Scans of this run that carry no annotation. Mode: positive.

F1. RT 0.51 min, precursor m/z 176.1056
* 82.0537|8
* 85.0770|6
* 87.0453|7
* 88.0230|17
* 88.9694|12
* 90.0563|17
* 90.9490|16
* 91.0557|23
* 107.9513|5
* 113.9641|28
* 115.9810|29
* 118.0877|7
* 119.0495|100
* 125.0037|12
* 128.9525|53
* 131.9744|97
* 133.9917|16
* 135.0807|15
* 135.9456|29
* 141.9599|5
* 146.9612|51
* 149.9847|36
* 153.9392|6
* 153.9582|17
* 154.9437|21
* 159.9703|11
* 172.9526|70
* 176.1083|19

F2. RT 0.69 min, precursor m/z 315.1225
* 102.0928|8
* 105.0351|21
* 149.0597|100
* 150.0632|12

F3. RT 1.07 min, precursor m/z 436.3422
* 117.0766|2
* 149.0233|100
* 150.0289|11
* 167.0337|17
* 304.3195|2
* 304.3551|2

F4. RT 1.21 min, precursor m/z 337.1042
* 86.9299|6
* 126.9334|6
* 253.0148|7
* 266.7106|6
* 298.9289|6
* 315.8908|13
* 337.1042|100

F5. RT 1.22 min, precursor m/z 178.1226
* 88.0231|3
* 91.0559|13
* 92.0586|1
* 98.9853|1
* 119.0510|46
* 120.0546|5
* 121.0663|2
* 133.0662|1
* 147.0462|7
* 155.9772|3
* 161.0623|3
* 172.9529|6
* 174.9877|8
* 178.1255|100

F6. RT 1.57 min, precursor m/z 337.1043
* 92.3469|5
* 94.3174|4
* 134.7025|5
* 296.1557|11
* 337.1045|100

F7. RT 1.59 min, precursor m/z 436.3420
* 149.0234|100
* 150.0286|13
* 167.0226|3
* 167.0361|17
* 325.1079|3
* 360.9270|3
* 368.3994|3
* 410.4751|2

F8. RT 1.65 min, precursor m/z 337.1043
* 223.8698|4
* 232.9987|4
* 296.1557|20
* 337.1042|100

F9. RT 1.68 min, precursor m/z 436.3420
* 89.0831|2
* 147.9311|2
* 149.0233|100
* 150.0288|11
* 167.0361|21
* 168.0392|2
* 186.9122|2
* 404.1601|3

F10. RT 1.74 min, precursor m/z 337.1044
* 116.0746|4
* 159.8717|5
* 287.8932|5
* 296.1557|19
* 315.8893|8
* 337.1040|100

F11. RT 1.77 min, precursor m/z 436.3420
* 108.0398|2
* 149.0234|100
* 150.0287|10
* 167.0363|20
* 239.7735|3
* 430.2515|3
* 430.7082|3

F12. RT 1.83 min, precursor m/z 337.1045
* 135.2645|4
* 290.7566|5
* 296.1552|23
* 337.1046|100

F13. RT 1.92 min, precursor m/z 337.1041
* 75.9909|4
* 84.9168|4
* 193.0856|5
* 201.2128|5
* 215.8142|6
* 296.1553|20
* 296.3228|6
* 337.1040|100

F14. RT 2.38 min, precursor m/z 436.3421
* 85.0513|2
* 87.9740|2
* 88.8747|2
* 100.0056|2
* 149.0254|100
* 150.0290|11
* 167.0360|14
* 409.1845|3

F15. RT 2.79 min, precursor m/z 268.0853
* 95.0868|2
* 97.0661|2
* 105.0351|9
* 171.0344|3
* 189.0466|7
* 209.0518|3
* 227.0589|45
* 228.0657|6
* 245.0468|5
* 245.0694|100
* 246.0733|14
* 263.0549|2
* 263.0800|49
* 264.0875|7

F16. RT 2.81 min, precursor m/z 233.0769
* 84.9610|10
* 88.0228|9
* 99.9886|54
* 107.0800|5
* 116.9600|4
* 117.9980|38
* 119.0712|4
* 135.0387|5
* 136.0097|6
* 150.9288|4
* 176.9399|6
* 188.9709|21
* 206.9819|25
* 210.9535|7
* 228.9660|6
* 229.9966|6
* 233.0766|100

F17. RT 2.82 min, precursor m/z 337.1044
* 165.8954|7
* 267.0576|6
* 337.1038|100

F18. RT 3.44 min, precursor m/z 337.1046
* 101.0241|6
* 149.0729|24
* 321.2907|6
* 337.1043|100

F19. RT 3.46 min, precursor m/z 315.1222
* 102.0925|4
* 105.0352|16
* 149.0621|100
* 150.0654|13

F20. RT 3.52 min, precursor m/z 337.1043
* 110.1349|6
* 118.9492|6
* 149.0728|11
* 212.0566|6
* 231.7918|5
* 286.0520|6
* 337.1038|100

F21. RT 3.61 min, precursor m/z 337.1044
* 116.9818|5
* 138.0100|6
* 147.1829|5
* 149.0721|11
* 255.0934|6
* 273.1054|33
* 291.1159|30
* 337.1038|100

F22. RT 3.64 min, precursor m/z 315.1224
* 102.0926|3
* 105.0350|19
* 149.0597|100
* 150.0629|12
* 232.9312|3

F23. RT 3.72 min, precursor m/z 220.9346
* 87.0454|3
* 90.9772|100
* 91.0554|8
* 119.0506|23
* 132.0807|4
* 135.0449|6
* 142.1865|4
* 161.0975|7
* 163.0405|6
* 163.0772|6
* 175.1127|6
* 177.0213|4
* 178.1254|20

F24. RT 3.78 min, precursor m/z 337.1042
* 79.0959|4
* 99.0122|5
* 149.0722|19
* 310.8608|5
* 323.3532|5
* 337.1041|100

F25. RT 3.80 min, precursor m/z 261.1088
* 88.0771|22
* 90.9781|100
* 122.0827|19
* 149.0253|66
* 175.0297|19
* 214.2199|87
* 237.9109|30

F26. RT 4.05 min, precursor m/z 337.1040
* 148.9003|4
* 149.0724|8
* 264.0127|4
* 296.1547|12
* 315.8860|6
* 337.1042|100

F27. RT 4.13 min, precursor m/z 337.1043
* 89.9896|4
* 149.0723|14
* 228.0256|5
* 257.9825|5
* 298.2974|4
* 327.7375|4
* 331.1971|4
* 337.1037|100

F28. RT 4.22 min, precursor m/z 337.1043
* 141.8780|3
* 149.0721|13
* 273.7293|4
* 276.7572|4
* 296.1547|8
* 322.1818|4
* 337.1044|100

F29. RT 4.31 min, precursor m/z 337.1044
* 128.1214|4
* 149.0730|16
* 296.1530|6
* 337.1044|100

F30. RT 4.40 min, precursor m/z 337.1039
* 123.9762|3
* 149.0724|12
* 296.1546|6
* 296.2603|18
* 297.2640|5
* 337.1046|100

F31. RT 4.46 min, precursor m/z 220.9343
* 90.9771|100
* 91.0556|5
* 115.9781|4
* 119.0495|36
* 126.9027|4
* 135.0460|5
* 149.0253|38
* 153.8867|4
* 163.0414|19
* 163.0771|14
* 164.0508|4
* 175.0298|6
* 177.0563|5
* 178.1229|37

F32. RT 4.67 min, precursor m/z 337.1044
* 117.9749|3
* 121.0099|3
* 149.0728|14
* 226.2267|3
* 232.9294|3
* 296.1516|7
* 296.2562|3
* 333.1631|4
* 337.1046|100

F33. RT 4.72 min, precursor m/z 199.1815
* 75.1011|4
* 81.0711|10
* 83.0867|11
* 85.0660|4
* 88.9701|12
* 95.0506|12
* 95.0870|4
* 100.0771|47
* 107.0868|5
* 107.9515|10
* 111.1183|4
* 114.0560|7
* 114.9727|4
* 125.9617|7
* 128.9509|100
* 131.9752|5
* 135.9456|26
* 140.0489|19
* 146.9632|59
* 153.0929|4
* 153.9580|23
* 155.0715|4
* 158.9636|27
* 169.0510|5
* 176.9746|14
* 177.9586|5
* 181.0869|4
* 199.1810|69

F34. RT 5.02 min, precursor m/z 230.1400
* 81.0711|3
* 83.0868|4
* 95.0871|10
* 97.1025|9
* 109.1026|4
* 111.1186|5
* 123.1182|4
* 124.0882|2
* 148.0889|19
* 149.0719|5
* 150.0673|3
* 156.9755|3
* 185.1328|3
* 189.1160|11
* 190.0998|4
* 213.1158|4
* 221.1066|2
* 230.1437|100

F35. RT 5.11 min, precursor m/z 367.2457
* 81.0711|3
* 109.1020|5
* 123.0832|3
* 124.8861|3
* 125.1520|3
* 301.1780|3
* 305.2164|5
* 321.2074|8
* 321.2393|63
* 322.2482|14
* 327.1972|11
* 367.2453|100

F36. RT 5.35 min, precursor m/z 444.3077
* 83.0869|12
* 101.0977|30
* 121.0665|8
* 133.0856|5
* 143.0119|7
* 199.0762|100
* 299.1613|96
* 299.7314|6
* 300.1724|7
* 399.2523|44

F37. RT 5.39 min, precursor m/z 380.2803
* 89.0604|25
* 97.1025|29
* 129.0490|52
* 145.0448|100
* 289.2183|31
* 323.1717|33
* 341.2116|29

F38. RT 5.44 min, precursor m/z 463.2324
* 143.0386|100
* 144.0437|4
* 238.9821|20
* 337.1616|6
* 385.2977|2

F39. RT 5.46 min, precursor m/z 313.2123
* 81.0710|2
* 83.0869|1
* 91.0547|50
* 92.0582|5
* 95.0870|3
* 97.1024|1
* 105.0341|4
* 109.1027|3
* 119.0868|1
* 149.0234|22
* 149.0597|23
* 150.0287|3
* 225.1669|1
* 269.1937|2
* 271.1697|1
* 273.1879|1
* 279.2371|3
* 313.2132|100

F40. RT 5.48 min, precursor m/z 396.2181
* 89.0603|9
* 121.0650|13
* 133.0874|2
* 165.0933|5
* 174.9916|2
* 189.0083|7
* 203.0243|2
* 271.1536|8
* 285.1036|2
* 307.1400|5
* 309.1506|14
* 310.1577|3
* 327.1625|11
* 328.1698|2
* 333.1569|8
* 335.1667|33
* 336.1765|10
* 337.1820|100
* 338.1851|31
* 339.1889|4
* 349.2395|2
* 350.2438|2
* 353.1778|7
* 355.1927|82
* 356.1961|23
* 357.2043|2
* 373.1965|5
* 378.2145|3

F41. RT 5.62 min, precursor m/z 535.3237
* 85.0770|2
* 316.2739|1
* 535.3240|100

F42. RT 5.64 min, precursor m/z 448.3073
* 145.0668|32
* 145.0881|3
* 146.0699|3
* 147.0824|3
* 201.1013|4
* 201.1274|100
* 202.1307|15
* 203.1451|5
* 217.0893|4
* 255.1416|3
* 257.1897|18
* 258.1974|3
* 273.1485|23
* 274.1566|4
* 283.1326|12
* 301.1432|22
* 302.1470|6
* 319.1186|3
* 319.1538|62
* 320.1570|15
* 329.2115|11
* 330.2182|2
* 357.2068|6
* 375.1709|3
* 375.2163|72
* 376.2201|22
* 377.2302|4
* 431.2852|2

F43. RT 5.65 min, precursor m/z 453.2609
* 81.0711|2
* 85.0773|3
* 85.1024|1
* 89.0611|1
* 95.0867|2
* 101.0726|9
* 103.0870|10
* 126.8963|2
* 133.0875|2
* 138.1850|1
* 143.0719|2
* 149.0251|2
* 163.8487|1
* 170.8168|1
* 239.1549|1
* 314.9643|2
* 413.2661|17
* 416.3272|1
* 453.2603|100

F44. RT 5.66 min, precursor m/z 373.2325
* 90.9759|50
* 327.2269|100
* 328.2301|25
* 329.2432|5
* 373.2332|21

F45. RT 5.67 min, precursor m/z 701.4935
* 90.9772|46
* 327.2268|99
* 328.2301|18
* 351.2500|3
* 373.2324|100
* 374.2355|24
* 375.2377|2

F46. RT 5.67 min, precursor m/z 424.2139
* 89.0611|3
* 189.0082|3
* 243.0716|3
* 333.1502|8
* 335.1664|30
* 336.1770|8
* 337.1822|100
* 338.1855|28
* 339.1851|6
* 353.1785|6
* 355.1928|88
* 356.1964|25
* 378.2161|3

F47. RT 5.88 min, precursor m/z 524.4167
* 83.0870|7
* 85.0775|17
* 85.1027|29
* 87.0929|5
* 89.0602|100
* 110.0726|6
* 121.1637|4
* 133.0877|60
* 177.1140|9
* 254.2871|5
* 283.1790|25
* 381.3318|6
* 399.7954|5
* 479.4043|22
* 495.8373|13

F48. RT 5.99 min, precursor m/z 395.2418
* 76.0495|6
* 81.0711|6
* 83.0870|5
* 85.0772|11
* 97.1024|7
* 98.0738|7
* 166.1180|6
* 173.0126|9
* 189.0079|11
* 271.0426|6
* 303.2322|10
* 315.9636|6
* 331.1835|13
* 349.1960|13
* 349.2407|38
* 350.2399|8
* 367.2034|10
* 395.2426|100

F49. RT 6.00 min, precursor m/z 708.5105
* 87.0454|3
* 104.8751|3
* 115.0769|4
* 117.0928|12
* 233.1765|3
* 327.0832|13
* 337.8892|3
* 383.1410|28
* 384.1486|10
* 439.2032|66
* 440.2074|23
* 466.0582|4
* 495.2656|100
* 496.2698|41
* 497.2790|7
* 517.3416|3
* 535.8381|4
* 551.3265|49
* 552.3298|27
* 553.3430|4
* 607.3928|53
* 608.3926|27
* 645.7728|3
* 663.4508|35
* 664.4572|29

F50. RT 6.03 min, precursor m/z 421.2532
* 89.0609|3
* 95.0866|2
* 97.1021|3
* 109.1023|2
* 111.0931|3
* 116.9860|3
* 145.0172|3
* 149.0256|4
* 158.9967|3
* 173.0130|9
* 174.9925|10
* 177.0076|6
* 189.0089|10
* 335.1671|19
* 336.1735|4
* 337.1824|19
* 338.1913|7
* 339.2044|12
* 341.2010|4
* 353.1813|3
* 355.1938|22
* 357.2086|100
* 358.2117|30
* 359.2107|19
* 375.2261|45
* 376.2283|11
* 377.2224|15
* 395.2419|3

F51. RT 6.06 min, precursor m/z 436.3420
* 85.0771|4
* 89.0609|2
* 110.0726|4
* 112.0879|2
* 149.0233|100
* 150.0269|10
* 151.0992|4
* 167.0363|17

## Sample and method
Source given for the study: environmental samples
Mass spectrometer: Q Exactive
Preparation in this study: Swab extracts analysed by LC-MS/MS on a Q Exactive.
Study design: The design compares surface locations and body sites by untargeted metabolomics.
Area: passenger
Material: car surface swab
Data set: MS Human habitat Group 3
MassIVE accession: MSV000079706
